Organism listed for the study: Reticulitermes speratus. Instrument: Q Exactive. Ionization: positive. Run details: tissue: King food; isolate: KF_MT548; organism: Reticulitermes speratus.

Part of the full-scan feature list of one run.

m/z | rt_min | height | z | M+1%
837.5491 | 34.41 | 2.8e4 | - | -
287.1718 | 34.41 | 2.7e4 | - | -
255.1955 | 34.41 | 2.4e4 | - | -
445.8331 | 34.41 | 2.1e4 | - | -
304.3064 | 34.45 | 9.7e4 | - | -
772.5260 | 34.47 | 8.5e4 | 1 | 37
474.1358 | 34.47 | 5.3e4 | - | -
756.5512 | 34.47 | 5.2e4 | 1 | 57
338.3420 | 34.47 | 3.4e4 | - | -
730.5383 | 34.47 | 3.2e4 | - | -
652.4117 | 34.47 | 2.8e4 | - | -
499.2052 | 34.47 | 2.5e4 | - | -
357.2358 | 34.47 | 2.3e4 | - | -
465.3341 | 34.47 | 2.2e4 | - | -
273.2063 | 34.47 | 2.2e4 | - | -
255.1591 | 34.47 | 2.1e4 | - | -
488.7917 | 34.50 | 2.8e4 | - | -
440.8681 | 34.50 | 2.5e4 | - | -
352.8158 | 34.50 | 2.4e4 | - | -
224.1282 | 34.50 | 2.3e4 | - | -
271.1901 | 34.55 | 2.6e4 | - | -
343.1646 | 34.55 | 2.4e4 | - | -
562.7973 | 34.55 | 2.4e4 | - | -
438.3789 | 34.55 | 2.4e4 | - | -
673.5644 | 34.58 | 2.6e4 | - | -
443.8130 | 34.58 | 2.5e4 | - | -
431.2387 | 34.58 | 2.5e4 | - | -
659.2721 | 34.58 | 2.1e4 | - | -
614.4837 | 34.60 | 2.5e4 | - | -
850.5550 | 34.70 | 6.3e4 | 1 | 51
362.9910 | 34.70 | 5.9e4 | - | -
360.9907 | 34.70 | 5.2e4 | - | -
883.5149 | 34.70 | 3.5e4 | - | -
919.5578 | 34.70 | 3.3e4 | - | -
377.8458 | 34.70 | 2.3e4 | - | -
763.2190 | 34.74 | 2.8e4 | - | -
522.5979 | 34.74 | 2.2e4 | - | -
285.2429 | 34.74 | 2.1e4 | - | -
882.5030 | 34.78 | 3.7e4 | - | -
866.5290 | 34.81 | 8.7e4 | 1 | 60
